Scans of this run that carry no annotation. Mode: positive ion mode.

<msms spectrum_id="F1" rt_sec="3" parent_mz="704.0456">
<mz_array>644.0095 602.0210 645.0128 622.0322</mz_array>
<intensity_array>100 11 11 5</intensity_array>
</msms>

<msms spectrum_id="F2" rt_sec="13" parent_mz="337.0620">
<mz_array>337.0621 279.0567 204.0240 132.0033 146.0186 203.0749 178.0103 233.0495 175.0470 231.0543 261.0456 169.0350 217.0553 138.0519 317.0543 289.0638 280.0591 221.0862 235.0672 160.0342 271.0494 182.0415 203.0438 221.0495 145.9801 247.0637 134.0168 164.0291</mz_array>
<intensity_array>100 81 69 49 46 36 32 28 21 17 17 17 16 14 13 10 9 9 9 8 8 8 8 7 7 6 6 6</intensity_array>
</msms>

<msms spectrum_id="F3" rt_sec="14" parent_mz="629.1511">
<mz_array>337.0620 315.0800 338.0656 339.0650 204.0254 160.0615 293.0952</mz_array>
<intensity_array>100 15 12 4 3 2 2</intensity_array>
</msms>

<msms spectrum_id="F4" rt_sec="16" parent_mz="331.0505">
<mz_array>329.0956 169.0351 271.0904 182.0422 261.0157 196.0590 243.0019 203.0526 206.9833 258.9778 140.9400 302.9973 170.0421 141.0387 242.9442 284.9951 224.9942 186.9936 275.0221 165.0501 253.0798 285.1031 160.0591 100.9916</mz_array>
<intensity_array>100 29 19 17 8 8 7 6 6 4 4 3 3 3 3 3 3 3 3 3 3 2 2 2</intensity_array>
</msms>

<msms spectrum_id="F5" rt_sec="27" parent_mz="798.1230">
<mz_array>160.0759 622.0276 177.1036 175.0571 713.9606</mz_array>
<intensity_array>100 16 13 6 5</intensity_array>
</msms>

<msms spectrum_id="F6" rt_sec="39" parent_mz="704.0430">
<mz_array>644.0110 645.0111 602.0258 582.0130 685.9966</mz_array>
<intensity_array>100 14 8 6 4</intensity_array>
</msms>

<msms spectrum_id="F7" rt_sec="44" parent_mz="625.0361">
<mz_array>622.0286 623.0317 540.0061 477.9902 558.0170 393.9711 475.9940 455.9870</mz_array>
<intensity_array>100 19 12 4 4 3 3 2</intensity_array>
</msms>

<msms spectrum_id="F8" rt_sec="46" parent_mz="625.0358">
<mz_array>622.0286 623.0316 540.0062 477.9901 558.0178 393.9705 475.9937 455.9887</mz_array>
<intensity_array>100 19 11 5 3 3 2 2</intensity_array>
</msms>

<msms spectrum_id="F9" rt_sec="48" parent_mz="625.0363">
<mz_array>622.0289 623.0316 540.0069 477.9888 558.0173 393.9714 475.9941 455.9868</mz_array>
<intensity_array>100 19 11 5 4 3 3 2</intensity_array>
</msms>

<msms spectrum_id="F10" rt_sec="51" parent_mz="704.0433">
<mz_array>644.0105 602.0319 645.0071 622.0336</mz_array>
<intensity_array>100 11 10 5</intensity_array>
</msms>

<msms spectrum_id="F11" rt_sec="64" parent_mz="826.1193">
<mz_array>622.0293 188.0708 623.0323 205.0967 189.0735 146.0600 206.1001</mz_array>
<intensity_array>100 34 14 14 4 2 2</intensity_array>
</msms>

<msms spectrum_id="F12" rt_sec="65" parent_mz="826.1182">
<mz_array>622.0284 188.0704 623.0323 205.0969 189.0740 624.0380</mz_array>
<intensity_array>100 35 17 13 5 2</intensity_array>
</msms>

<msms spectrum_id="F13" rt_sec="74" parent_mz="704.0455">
<mz_array>644.0099 645.0156 602.0120 685.9771</mz_array>
<intensity_array>100 24 11 5</intensity_array>
</msms>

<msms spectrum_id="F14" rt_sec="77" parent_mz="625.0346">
<mz_array>622.0289 623.0316 540.0056 477.9894 558.0169 393.9723 475.9928 455.9870</mz_array>
<intensity_array>100 19 12 5 4 3 3 2</intensity_array>
</msms>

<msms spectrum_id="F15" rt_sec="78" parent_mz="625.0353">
<mz_array>622.0281 623.0312 540.0062 477.9891 558.0175 393.9709 455.9879 475.9932</mz_array>
<intensity_array>100 20 12 5 4 3 3 3</intensity_array>
</msms>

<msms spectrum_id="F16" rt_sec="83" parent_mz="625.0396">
<mz_array>622.0294 623.0325 540.0067 477.9897 558.0175 475.9944 455.9879 393.9699</mz_array>
<intensity_array>100 20 12 5 4 3 2 2</intensity_array>
</msms>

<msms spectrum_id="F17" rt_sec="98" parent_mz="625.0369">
<mz_array>622.0289 623.0324 540.0061 477.9896 558.0172 475.9931 393.9712 455.9873 541.0092 415.9734</mz_array>
<intensity_array>100 20 12 5 4 3 3 2 2 2</intensity_array>
</msms>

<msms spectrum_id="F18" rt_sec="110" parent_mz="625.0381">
<mz_array>622.0287 623.0316 540.0064 477.9897 558.0173 475.9945 393.9709 455.9876</mz_array>
<intensity_array>100 18 12 4 4 3 3 2</intensity_array>
</msms>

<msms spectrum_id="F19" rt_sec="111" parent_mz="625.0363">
<mz_array>622.0289 623.0322 540.0062 477.9898 558.0172 393.9713 475.9950 455.9890</mz_array>
<intensity_array>100 19 12 5 4 3 3 2</intensity_array>
</msms>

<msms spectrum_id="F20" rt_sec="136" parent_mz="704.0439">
<mz_array>644.0112 645.0086 602.0176 622.0249 86.0983</mz_array>
<intensity_array>100 22 16 7 4</intensity_array>
</msms>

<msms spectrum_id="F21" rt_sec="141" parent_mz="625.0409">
<mz_array>622.0292 623.0320 540.0067 477.9897 558.0171 393.9708 455.9877 475.9939</mz_array>
<intensity_array>100 20 12 5 4 3 3 2</intensity_array>
</msms>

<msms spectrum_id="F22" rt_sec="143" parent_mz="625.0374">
<mz_array>622.0286 623.0319 540.0058 477.9900 558.0175 393.9723 475.9933 455.9886</mz_array>
<intensity_array>100 19 12 5 4 3 3 2</intensity_array>
</msms>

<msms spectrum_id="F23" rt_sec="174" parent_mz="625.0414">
<mz_array>622.0289 623.0319 540.0059 477.9895 558.0171 475.9940 393.9715 455.9866</mz_array>
<intensity_array>100 19 12 5 4 3 2 2</intensity_array>
</msms>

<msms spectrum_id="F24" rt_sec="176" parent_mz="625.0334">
<mz_array>622.0283 623.0315 540.0057 477.9893 558.0173 393.9697 475.9944 455.9874</mz_array>
<intensity_array>100 20 12 5 4 3 3 2</intensity_array>
</msms>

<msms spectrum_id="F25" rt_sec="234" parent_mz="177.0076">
<mz_array>130.0645 103.0529 131.0679 134.9417 128.0524</mz_array>
<intensity_array>100 21 11 7 5</intensity_array>
</msms>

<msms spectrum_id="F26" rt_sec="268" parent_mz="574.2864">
<mz_array>216.1230 360.1649 159.0640 123.1170 361.1680 574.2844 115.0375 386.1836 217.1257 298.2023 320.1330 102.0893 99.0449 84.0816 81.0695 242.1411 160.0738</mz_array>
<intensity_array>100 63 48 26 17 16 14 9 8 7 6 6 5 4 4 3 3</intensity_array>
</msms>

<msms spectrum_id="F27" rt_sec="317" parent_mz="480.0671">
<mz_array>304.0349 306.0326 305.0385 307.0345</mz_array>
<intensity_array>100 33 16 3</intensity_array>
</msms>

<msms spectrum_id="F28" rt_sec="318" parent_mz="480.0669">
<mz_array>304.0349 306.0323 305.0381 307.0357</mz_array>
<intensity_array>100 32 16 3</intensity_array>
</msms>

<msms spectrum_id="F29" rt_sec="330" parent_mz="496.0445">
<mz_array>320.0121 322.0085 317.9969 321.0164 141.0176 323.0140 362.0204 319.0022 287.0286 113.0227</mz_array>
<intensity_array>100 33 23 16 8 6 4 3 3 3</intensity_array>
</msms>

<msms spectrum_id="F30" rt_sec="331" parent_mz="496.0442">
<mz_array>320.0110 322.0100 317.9973 321.0156 141.0179 319.0015 362.0232 323.0114 364.0145 113.0228 285.0151 460.0186 85.0301 324.0117 131.0356 288.0371 285.0476</mz_array>
<intensity_array>100 25 18 16 11 7 6 5 4 3 3 3 3 2 2 2 2</intensity_array>
</msms>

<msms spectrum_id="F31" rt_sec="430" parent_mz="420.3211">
<mz_array>132.0766 420.3198 90.0542 114.0668</mz_array>
<intensity_array>100 14 9 4</intensity_array>
</msms>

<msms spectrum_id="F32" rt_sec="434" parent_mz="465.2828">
<mz_array>465.2823 95.0878 287.2375 379.2134 219.0174 319.1987 171.1181 337.2016</mz_array>
<intensity_array>100 10 9 8 5 5 5 5</intensity_array>
</msms>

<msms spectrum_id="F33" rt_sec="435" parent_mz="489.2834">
<mz_array>489.2820 159.1155 185.1330 209.1342 119.0873 311.2290 135.1165 131.0856 145.1001 169.0997 117.0718 171.1179 385.2035 386.2091 269.2268 223.1481 253.1303 93.0714 149.1324 213.1654</mz_array>
<intensity_array>100 6 5 5 4 4 4 4 4 4 4 4 3 3 3 3 3 3 3 3</intensity_array>
</msms>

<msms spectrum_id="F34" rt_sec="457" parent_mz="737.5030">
<mz_array>737.5006 377.2421</mz_array>
<intensity_array>100 2</intensity_array>
</msms>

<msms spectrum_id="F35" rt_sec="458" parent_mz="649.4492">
<mz_array>649.4510 415.2110</mz_array>
<intensity_array>100 1</intensity_array>
</msms>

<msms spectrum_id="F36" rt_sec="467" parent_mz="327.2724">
<mz_array>186.2215 187.2273 95.0150 98.9846</mz_array>
<intensity_array>100 13 12 8</intensity_array>
</msms>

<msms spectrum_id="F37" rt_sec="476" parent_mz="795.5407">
<mz_array>795.5447 793.4836</mz_array>
<intensity_array>100 3</intensity_array>
</msms>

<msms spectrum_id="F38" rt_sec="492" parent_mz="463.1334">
<mz_array>299.0625 225.0437 223.0629 281.0521 300.0650 224.0632 226.0428 207.0327 301.0571 149.0426 282.0539 285.0104 227.0340 266.9988 283.0378 355.0674 167.0568 208.0377 297.0818 461.2584 73.0472 401.3369 360.0411 91.0560 168.0547</mz_array>
<intensity_array>100 90 89 42 29 19 19 19 17 16 14 13 13 12 12 12 10 6 6 6 5 4 4 4 4</intensity_array>
</msms>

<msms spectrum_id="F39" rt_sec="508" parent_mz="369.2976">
<mz_array>369.2989 240.1582 97.0633</mz_array>
<intensity_array>100 6 5</intensity_array>
</msms>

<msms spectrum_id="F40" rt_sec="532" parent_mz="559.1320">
<mz_array>559.1312 357.0691 299.0599 223.0640 227.0446 358.0687 225.0471 300.0609 557.3770 184.8883 373.0953 283.0512 288.0097 224.0672 287.0134 282.0560 355.0667 269.9958 327.1321 301.0620</mz_array>
<intensity_array>100 4 4 3 2 2 2 2 2 2 2 2 1 1 1 1 1 1 1 1</intensity_array>
</msms>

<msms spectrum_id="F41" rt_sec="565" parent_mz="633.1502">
<mz_array>633.1492 357.0679 356.0692 223.0637 355.0716 301.0576 224.0648 299.0575 285.0100 358.0671 287.0103 225.0581 373.1007 361.0319 286.0103 300.0583 184.8898 226.0652 283.0408 193.0857 343.0167 375.0718 282.0549 372.0984 266.9998 226.0484 362.0241</mz_array>
<intensity_array>100 14 7 5 5 5 4 4 4 4 3 3 2 2 2 2 2 2 2 2 1 1 1 1 1 1 1</intensity_array>
</msms>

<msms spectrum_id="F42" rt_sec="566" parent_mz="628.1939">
<mz_array>355.0697 223.0634 356.0703 285.0098 299.0625 371.1009 357.0685 359.0269 281.0515 225.0440 267.0012 224.0639 73.0472 429.0904 300.0627 341.0191 149.0451 301.0617 297.0819 286.0089 287.0053 372.0994 360.0309 373.0956 283.0493 167.0565 207.0332 430.0933</mz_array>
<intensity_array>100 49 40 39 34 19 19 18 14 13 11 11 11 10 9 9 8 8 8 7 6 6 6 5 5 5 5 5</intensity_array>
</msms>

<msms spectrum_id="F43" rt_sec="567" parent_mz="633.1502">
<mz_array>633.1502 357.0686 356.0716 223.0620 355.0708 285.0098 225.0588 300.0618 358.0715 301.0621 299.0594 361.0281 287.0042 224.0640 373.0989 362.0312 286.0094 226.0429 359.0295 283.0431 91.0561 372.1071 268.0020 73.0474 302.0595 343.0138 268.9967 374.1012</mz_array>
<intensity_array>100 10 6 5 5 5 4 4 4 4 3 3 3 3 2 2 2 1 1 1 1 1 1 1 1 1 1 1</intensity_array>
</msms>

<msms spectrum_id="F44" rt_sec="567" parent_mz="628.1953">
<mz_array>355.0706 223.0641 299.0619 285.0111 356.0700 359.0293 225.0430 357.0700 371.1017 281.0518 300.0629 224.0643 286.0121 266.9975 429.0892 341.0181 372.1045 360.0322 297.0839 167.0549 207.0310 301.0602 149.0461 73.0462 361.0258 303.0173 431.0897 91.0576</mz_array>
<intensity_array>100 58 46 35 29 22 20 19 17 16 12 12 11 11 10 9 9 9 7 6 5 5 5 5 5 4 4 4</intensity_array>
</msms>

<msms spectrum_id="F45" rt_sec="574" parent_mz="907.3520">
<mz_array>907.3517 283.0216 284.0245 633.1546 515.2011 203.1831 740.3943 284.8167</mz_array>
<intensity_array>100 9 3 2 2 2 2 2</intensity_array>
</msms>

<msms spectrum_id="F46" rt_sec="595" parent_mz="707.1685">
<mz_array>707.1686 357.0667 355.0689 356.0764 223.0638 299.0615 300.0610 358.0612 361.0264 225.0608 431.0864 149.0441 285.0087 342.0170 140.0703 283.0512 359.0290 360.0301 301.0555 281.0499 703.5183 371.1010 362.0285 237.1100 191.0298 429.0844</mz_array>
<intensity_array>100 9 8 6 5 5 4 4 4 3 3 3 3 2 2 2 2 2 2 2 2 2 2 2 2 2</intensity_array>
</msms>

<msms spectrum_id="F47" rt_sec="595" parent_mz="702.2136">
<mz_array>355.0699 299.0627 223.0620 356.0704 359.0321 285.0099 371.1006 357.0711 429.0888 225.0439 341.0153 281.0490 297.0798 430.0902 167.0561 360.0319 149.0448 372.1003 361.0209 267.0012 224.0628 300.0630 342.0183 287.0081 80.9486 301.0641 373.0897 431.0918</mz_array>
<intensity_array>100 61 38 37 31 31 26 25 24 21 18 17 14 14 12 12 11 11 9 9 8 8 8 7 7 6 6 6</intensity_array>
</msms>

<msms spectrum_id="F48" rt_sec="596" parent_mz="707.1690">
<mz_array>707.1690 357.0674 355.0681 356.0692 361.0271 223.0636 299.0654 285.0089 431.0873 301.0603 359.0309 300.0629 358.0676 360.0243 371.1011 225.0498 287.0061 373.0942 224.0637 167.0546 429.0860 430.0909 286.0109 343.0140 372.1045 283.0478 281.0522 447.1187</mz_array>
<intensity_array>100 10 6 6 5 5 5 3 3 3 2 2 2 2 2 2 2 2 2 2 1 1 1 1 1 1 1 1</intensity_array>
</msms>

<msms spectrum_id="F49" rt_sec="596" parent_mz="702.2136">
<mz_array>355.0700 359.0282 299.0627 223.0634 356.0701 371.1012 285.0114 429.0901 357.0681 281.0520 360.0298 341.0184 300.0623 297.0831 225.0434 361.0255 430.0920 224.0656 266.9995 301.0584 445.1206 149.0450 73.0471 431.0843 286.0134 373.0851 372.0997 358.0714</mz_array>
<intensity_array>100 38 38 37 32 25 24 24 19 14 13 12 12 12 8 8 8 8 7 7 6 6 6 5 5 5 5 4</intensity_array>
</msms>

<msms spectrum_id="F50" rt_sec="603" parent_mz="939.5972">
<mz_array>939.5959 937.5745</mz_array>
<intensity_array>100 15</intensity_array>
</msms>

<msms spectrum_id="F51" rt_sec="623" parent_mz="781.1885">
<mz_array>781.1874 357.0686 355.0691 356.0708 299.0656 223.0628 358.0689 371.1010 300.0621 359.0283 372.0989 373.1015 360.0299 285.0083 301.0645 431.0898 283.0506 341.0177 430.0834 447.1202 361.0247 342.0206 286.0116 225.0607 282.0558 73.0477 227.0368 167.0559</mz_array>
<intensity_array>100 14 13 10 8 7 6 6 6 5 5 5 5 4 4 4 3 3 3 3 3 3 2 2 2 2 2 2</intensity_array>
</msms>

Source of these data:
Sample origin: Homo sapiens
MS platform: maXis
Material: blood plasma
Mdd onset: After HIV
Clinical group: HIV+, Current MDD
Title: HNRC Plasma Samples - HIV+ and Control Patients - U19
